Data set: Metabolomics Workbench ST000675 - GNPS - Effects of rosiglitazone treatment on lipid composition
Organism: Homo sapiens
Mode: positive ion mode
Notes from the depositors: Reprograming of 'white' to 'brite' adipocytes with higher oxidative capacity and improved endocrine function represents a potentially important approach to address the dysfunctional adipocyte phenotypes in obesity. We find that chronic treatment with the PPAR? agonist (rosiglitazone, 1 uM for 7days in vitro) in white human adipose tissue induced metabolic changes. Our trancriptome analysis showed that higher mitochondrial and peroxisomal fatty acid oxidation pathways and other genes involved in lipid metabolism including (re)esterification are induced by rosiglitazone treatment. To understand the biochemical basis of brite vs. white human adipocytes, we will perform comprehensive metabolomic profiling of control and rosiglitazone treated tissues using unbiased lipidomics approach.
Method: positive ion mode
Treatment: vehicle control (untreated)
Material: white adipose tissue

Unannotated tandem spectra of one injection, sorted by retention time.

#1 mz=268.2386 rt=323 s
(84.0778 : 62) (84.0867 : 111) (88.1170 : 76) (108.0782 : 84) (123.0568 : 208) (125.0421 : 60)
(126.0914 : 493) (143.1552 : 1000) (152.1089 : 99) (167.1503 : 382) (185.1822 : 146) (209.1688 : 272)
(226.0807 : 40) (226.1172 : 182) (226.1529 : 121) (251.1774 : 128) (251.1866 : 295) (251.2035 : 85)

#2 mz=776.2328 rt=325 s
(147.0630 : 13) (207.0322 : 24) (223.0621 : 57) (266.9958 : 75) (281.0506 : 143) (297.0855 : 51)
(326.9661 : 15) (341.0154 : 136) (355.0704 : 394) (371.0988 : 347) (389.1150 : 27) (415.0350 : 27)
(429.0889 : 193) (445.1187 : 200) (503.1079 : 126) (519.1384 : 51) (741.1938 : 151) (776.2316 : 1000)

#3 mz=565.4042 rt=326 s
(105.0695 : 14) (133.0657 : 247) (156.0884 : 17) (161.0952 : 18) (183.1178 : 19) (197.1372 : 59)
(203.1432 : 206) (207.1223 : 40) (209.1238 : 40) (215.1416 : 123) (217.1586 : 21) (363.2588 : 27)
(363.2816 : 213) (509.1788 : 31) (547.3925 : 261) (548.3514 : 33) (565.4125 : 1000)

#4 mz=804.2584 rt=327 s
(184.0769 : 148) (371.0941 : 22) (717.4630 : 114) (744.0395 : 42) (804.2656 : 1000)

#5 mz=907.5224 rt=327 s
(283.0139 : 126) (647.5042 : 106) (907.5308 : 1000)

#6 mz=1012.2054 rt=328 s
(283.2648 : 106) (309.2773 : 147) (310.2809 : 10) (353.3128 : 11) (415.2589 : 18) (419.2259 : 6)
(551.2968 : 7) (1003.6741 : 64) (1003.7101 : 107) (1012.2045 : 1000)

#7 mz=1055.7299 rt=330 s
(133.0857 : 21) (283.2640 : 43) (309.2811 : 60) (505.3974 : 83) (573.3090 : 46) (609.4147 : 19)
(806.4962 : 36) (923.5236 : 46) (993.5189 : 36) (995.4975 : 24) (995.5643 : 24) (1011.4577 : 32)
(1024.5642 : 24) (1025.0115 : 24) (1038.5122 : 66) (1046.6903 : 33) (1047.2325 : 49) (1055.7196 : 1000)

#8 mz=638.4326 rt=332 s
(88.1137 : 86) (223.0525 : 41) (279.1154 : 38) (335.1748 : 33) (453.1183 : 41) (509.1884 : 201)
(565.2501 : 161) (621.3113 : 1000) (638.4374 : 294)

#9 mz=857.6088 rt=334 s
(74.0981 : 51) (184.0645 : 9) (184.0769 : 11) (285.0078 : 11) (429.3493 : 14) (429.3828 : 57)
(756.5583 : 255) (757.5646 : 18) (840.0878 : 25) (857.6124 : 1000)

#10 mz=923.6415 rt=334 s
(309.2821 : 158) (778.5217 : 100) (915.1356 : 489) (923.6495 : 1000)

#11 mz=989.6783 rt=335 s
(133.0876 : 16) (221.1351 : 7) (283.2691 : 79) (309.2817 : 134) (415.3378 : 7) (801.5339 : 14)
(803.5551 : 18) (806.4864 : 9) (806.5176 : 14) (807.4847 : 9) (807.5106 : 28) (869.5429 : 10)
(972.6865 : 5) (981.1680 : 110) (986.5263 : 15) (989.6900 : 1000)

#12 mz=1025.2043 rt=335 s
(133.0864 : 10) (177.1119 : 10) (265.1733 : 7) (309.2805 : 180) (310.2809 : 39) (371.2289 : 6)
(375.2047 : 6) (502.5094 : 7) (503.3938 : 8) (507.2992 : 6) (520.5124 : 34) (521.5104 : 10)
(1006.6776 : 41) (1007.6908 : 17) (1016.2022 : 22) (1016.6902 : 58) (1016.7122 : 30) (1025.2073 : 1000)

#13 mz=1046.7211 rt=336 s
(133.0819 : 13) (177.1163 : 17) (283.1843 : 6) (309.2822 : 125) (311.2710 : 7) (353.3093 : 7)
(371.2211 : 7) (441.3558 : 10) (806.5034 : 30) (806.5325 : 8) (884.6079 : 6) (1038.2194 : 79)
(1043.3577 : 12) (1046.7192 : 1000)

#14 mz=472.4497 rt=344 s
(88.0776 : 67) (88.1137 : 1000) (221.1351 : 70) (420.2633 : 49) (455.4029 : 329) (472.4496 : 431)

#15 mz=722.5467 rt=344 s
(101.1096 : 8) (102.1229 : 5) (280.2783 : 71) (502.5041 : 83) (520.5153 : 149) (607.5713 : 39)
(621.2834 : 53) (692.9807 : 28) (693.0067 : 84) (722.5515 : 1000)

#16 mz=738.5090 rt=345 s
(184.0698 : 40) (311.2565 : 127) (597.4870 : 969) (738.5031 : 1000)

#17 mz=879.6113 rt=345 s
(133.0831 : 13) (264.2638 : 24) (265.2575 : 12) (283.2652 : 169) (309.2800 : 189) (520.4938 : 43)
(520.5121 : 9) (601.5365 : 55) (602.5072 : 120) (602.5383 : 63) (666.4933 : 58) (819.4592 : 113)
(844.6422 : 87) (862.6304 : 177) (871.0670 : 22) (871.1144 : 44) (871.5939 : 33) (879.6205 : 1000)

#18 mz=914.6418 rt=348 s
(133.0868 : 12) (309.2796 : 316) (327.1939 : 10) (564.4448 : 13) (728.5153 : 23) (906.1328 : 144)
(911.7135 : 32) (914.6418 : 1000)

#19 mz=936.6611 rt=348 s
(133.0869 : 12) (177.1125 : 9) (309.2799 : 273) (876.5238 : 9) (928.1447 : 137) (933.6777 : 12)
(936.6553 : 1000)

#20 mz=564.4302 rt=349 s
(102.1307 : 61) (120.9963 : 386) (167.1840 : 52) (193.0173 : 204) (211.0276 : 108) (289.1880 : 136)
(361.2009 : 60) (379.2190 : 156) (417.3711 : 35) (445.3624 : 48) (445.3798 : 114) (519.4033 : 39)
(529.4178 : 59) (547.2777 : 60) (547.4050 : 961) (564.4231 : 1000)

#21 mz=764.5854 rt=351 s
(184.0738 : 66) (577.5200 : 150) (578.5239 : 198) (579.5283 : 1000) (623.5055 : 325)

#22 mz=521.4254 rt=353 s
(71.0868 : 59) (81.0734 : 16) (139.0743 : 69) (262.9639 : 57) (307.2967 : 61) (321.1993 : 63)
(327.2675 : 53) (411.3445 : 107) (420.2386 : 72) (433.3388 : 73) (439.3872 : 110) (445.3577 : 111)
(445.3801 : 493) (465.3507 : 113) (503.2753 : 66) (521.4302 : 1000)

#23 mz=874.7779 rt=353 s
(184.0733 : 142) (367.1972 : 145) (503.2034 : 30) (575.5068 : 517) (577.5192 : 355) (601.5171 : 337)
(601.5402 : 131) (602.5215 : 33) (603.5380 : 121) (732.5623 : 775) (754.5312 : 89) (787.4665 : 343)
(807.5765 : 38) (814.5399 : 306) (830.5311 : 87) (856.5119 : 88) (857.7586 : 144) (874.7841 : 1000)

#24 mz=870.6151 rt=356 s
(133.0898 : 35) (137.0651 : 18) (184.0678 : 16) (243.1316 : 12) (309.2820 : 375) (375.1988 : 15)
(564.4653 : 18) (783.5842 : 21) (862.0898 : 22) (862.1139 : 116) (870.6159 : 1000)

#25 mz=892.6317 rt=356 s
(131.0897 : 15) (133.0833 : 15) (266.0351 : 50) (309.2781 : 233) (419.2208 : 67) (615.5319 : 103)
(627.5434 : 44) (754.5315 : 48) (875.4877 : 65) (884.0802 : 39) (884.1173 : 143) (892.6245 : 1000)

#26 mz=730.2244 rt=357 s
(184.0735 : 1000) (185.0785 : 54) (544.5020 : 77) (546.5062 : 31) (668.5077 : 93) (670.5035 : 51)
(705.5938 : 265) (705.6291 : 87) (712.5783 : 35) (727.5424 : 106) (727.5809 : 350)

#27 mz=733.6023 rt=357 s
(125.0005 : 48) (184.0738 : 1000) (185.0771 : 293) (731.2081 : 33)

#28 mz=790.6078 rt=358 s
(184.0731 : 155) (369.3514 : 46) (604.5336 : 39) (605.5424 : 227) (649.5183 : 71) (732.5562 : 1000)

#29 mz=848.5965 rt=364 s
(184.0738 : 31) (219.1797 : 30) (309.2806 : 259) (353.2914 : 24) (549.4863 : 39) (552.3439 : 26)
(553.3446 : 37) (575.5172 : 35) (717.5943 : 33) (758.5773 : 27) (759.5767 : 34) (761.5801 : 42)
(771.5227 : 123) (780.5552 : 79) (790.5810 : 57) (799.4992 : 34) (840.0939 : 103) (848.6044 : 1000)

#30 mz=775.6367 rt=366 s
(184.0734 : 267) (590.5251 : 107) (603.5348 : 670) (717.5912 : 1000) (758.5880 : 51) (775.6264 : 319)

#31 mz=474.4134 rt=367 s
(59.0631 : 64) (151.0747 : 103) (191.1055 : 60) (416.3666 : 1000) (474.4201 : 382)

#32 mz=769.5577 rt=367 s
(146.9857 : 31) (184.0728 : 206) (575.5081 : 33) (597.4896 : 132) (721.4495 : 53) (721.4807 : 141)
(758.5667 : 1000) (759.5646 : 40)

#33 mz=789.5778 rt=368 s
(603.5359 : 135) (604.5367 : 1000)

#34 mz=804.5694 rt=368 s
(146.9820 : 65) (283.1674 : 56) (309.2805 : 329) (599.5012 : 162) (599.5340 : 61) (621.4533 : 62)
(621.4851 : 873) (717.5984 : 111) (745.4747 : 1000) (746.5665 : 124) (758.5913 : 91) (760.5568 : 46)
(796.0659 : 296)

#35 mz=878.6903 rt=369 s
(227.2000 : 67) (309.2741 : 109) (309.2926 : 52) (578.5369 : 81) (780.5515 : 224) (796.5510 : 36)
(818.4952 : 121) (843.6252 : 12) (878.6912 : 1000)

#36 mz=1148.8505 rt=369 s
(184.0665 : 178) (597.4796 : 130) (597.5037 : 130) (621.3223 : 265) (638.3167 : 179) (721.4846 : 143)
(758.5435 : 49) (758.5695 : 286) (758.5919 : 676) (759.5694 : 1000) (759.6171 : 49) (780.5157 : 148)
(780.5398 : 198) (780.5622 : 911) (781.5519 : 792)

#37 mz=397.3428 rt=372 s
(69.0730 : 31) (81.0686 : 8) (113.0962 : 10) (119.0865 : 21) (133.0993 : 22) (161.1285 : 84)
(173.1317 : 37) (175.1486 : 75) (187.1459 : 77) (189.1661 : 39) (191.1757 : 52) (229.1939 : 28)
(243.2082 : 15) (296.2100 : 16) (325.2893 : 51) (379.3308 : 165) (379.3501 : 110) (397.3451 : 1000)

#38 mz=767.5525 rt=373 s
(184.0721 : 376) (185.0751 : 84) (582.5479 : 101) (618.4924 : 52) (625.5194 : 73) (626.5269 : 1000)
(732.5922 : 38) (758.5680 : 112)

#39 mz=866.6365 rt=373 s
(184.0734 : 108) (784.4897 : 35) (808.5852 : 1000) (808.6531 : 30) (866.6391 : 215)

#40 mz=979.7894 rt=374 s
(469.3741 : 44) (533.4193 : 1000) (806.5805 : 108) (807.5783 : 84) (979.7814 : 604)

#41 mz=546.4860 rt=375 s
(100.1163 : 203) (359.2896 : 39) (429.3730 : 1000) (546.4859 : 72)

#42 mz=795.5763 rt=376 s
(184.0798 : 67) (387.2900 : 48) (576.5155 : 59) (578.5132 : 59) (626.5347 : 21) (742.5419 : 45)
(760.3875 : 68) (760.4926 : 68) (760.6580 : 45) (784.4835 : 23) (784.5876 : 302) (795.5853 : 1000)

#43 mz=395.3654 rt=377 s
(81.0750 : 48) (95.0920 : 26) (121.0984 : 58) (163.1543 : 51) (187.1541 : 145) (395.3673 : 1000)

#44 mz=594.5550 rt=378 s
(59.0644 : 142) (165.0905 : 33) (489.4010 : 228) (559.3264 : 81) (559.4700 : 406) (577.4355 : 165)
(594.5544 : 1000)

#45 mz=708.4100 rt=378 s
(88.1133 : 116) (227.2063 : 19) (309.2805 : 11) (559.4399 : 61) (708.4128 : 1000)

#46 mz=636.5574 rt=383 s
(100.1139 : 125) (278.2134 : 139) (340.2958 : 38) (601.5107 : 205) (618.5164 : 1000) (618.5936 : 52)
(619.3907 : 674) (636.5574 : 906)

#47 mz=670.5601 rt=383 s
(331.1295 : 336) (353.2699 : 78) (379.2763 : 426) (381.3045 : 529) (383.3071 : 41) (383.3231 : 122)
(387.1743 : 246) (387.2021 : 492) (409.3147 : 42) (547.4572 : 97) (547.4860 : 317) (653.4520 : 1000)
(653.4808 : 160)

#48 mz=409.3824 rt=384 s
(71.0892 : 21) (93.0742 : 48) (135.1162 : 161) (147.1194 : 30) (149.0242 : 420) (149.1324 : 100)
(150.0241 : 231) (150.0362 : 75) (167.0398 : 49) (181.1025 : 51) (191.1791 : 110) (205.1919 : 18)
(219.2149 : 37) (257.2259 : 181) (279.1562 : 42) (392.2792 : 320) (392.2982 : 121) (409.3871 : 1000)

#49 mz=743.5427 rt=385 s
(184.0735 : 1000) (185.0763 : 180) (601.5193 : 92) (602.5222 : 712)

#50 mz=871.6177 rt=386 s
(59.0689 : 78) (184.0735 : 123) (262.0466 : 165) (274.9569 : 56) (430.3857 : 141) (485.1793 : 150)
(485.1979 : 150) (574.4984 : 326) (737.4264 : 554) (784.5682 : 1000) (784.5971 : 540) (811.4417 : 387)
(813.6064 : 259) (853.6785 : 298) (854.5220 : 199) (854.6086 : 199)

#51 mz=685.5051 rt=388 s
(309.2766 : 512) (644.3006 : 225) (685.5040 : 1000)

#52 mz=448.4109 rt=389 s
(137.0952 : 34) (165.0920 : 399) (405.3731 : 31) (406.3794 : 204) (430.3805 : 56) (431.3900 : 1000)

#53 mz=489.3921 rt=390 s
(59.0628 : 48) (151.0747 : 44) (165.0885 : 89) (169.0853 : 35) (177.0934 : 54) (387.3646 : 64)
(403.3857 : 132) (429.3706 : 312) (430.3658 : 79) (430.3795 : 99) (431.3857 : 1000) (447.3737 : 63)
(447.3966 : 69) (489.3954 : 172)

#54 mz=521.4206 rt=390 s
(137.0569 : 75) (139.0758 : 121) (161.1441 : 45) (164.0826 : 42) (165.0900 : 184) (177.0911 : 47)
(191.1038 : 42) (263.1745 : 58) (289.2870 : 132) (307.2977 : 206) (385.3440 : 145) (403.3576 : 147)
(417.3795 : 194) (427.3604 : 185) (429.3737 : 751) (430.3828 : 876) (445.3690 : 1000) (521.4274 : 151)

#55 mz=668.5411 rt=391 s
(279.2302 : 64) (355.2891 : 490) (369.2083 : 99) (381.3056 : 175) (383.3152 : 50) (395.2841 : 548)
(479.3764 : 112) (563.4731 : 344) (591.4971 : 401) (633.2786 : 32) (633.5184 : 65) (651.5109 : 131)
(668.5475 : 1000)

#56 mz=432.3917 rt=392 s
(137.0975 : 28) (138.0989 : 16) (165.0918 : 406) (166.0954 : 234) (432.3928 : 1000)

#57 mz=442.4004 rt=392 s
(81.0722 : 157) (109.1012 : 81) (119.0872 : 127) (123.1184 : 172) (151.1138 : 143) (163.1447 : 198)
(173.1296 : 51) (187.1467 : 159) (327.2929 : 70) (425.3890 : 1000)

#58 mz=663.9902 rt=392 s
(309.2780 : 1000) (309.3119 : 50) (310.2813 : 274) (663.9977 : 769)

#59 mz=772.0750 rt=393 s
(125.0003 : 34) (184.0733 : 898) (185.0768 : 111) (478.3231 : 37) (504.3450 : 49) (578.5285 : 73)
(599.4800 : 33) (599.5056 : 162) (600.5038 : 63) (723.4946 : 221) (724.4976 : 117) (760.5847 : 1000)
(761.5889 : 750) (762.5905 : 43) (772.0680 : 129)

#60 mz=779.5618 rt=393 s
(478.3283 : 143) (480.3463 : 8) (504.3364 : 55) (504.3599 : 54) (506.3681 : 59) (577.5264 : 38)
(579.5406 : 17) (596.5267 : 77) (596.5555 : 43) (651.4479 : 36) (720.5135 : 28) (720.5234 : 9)
(720.5441 : 101) (720.5904 : 9) (760.5696 : 39) (762.5829 : 106) (777.0616 : 29) (779.5640 : 1000)
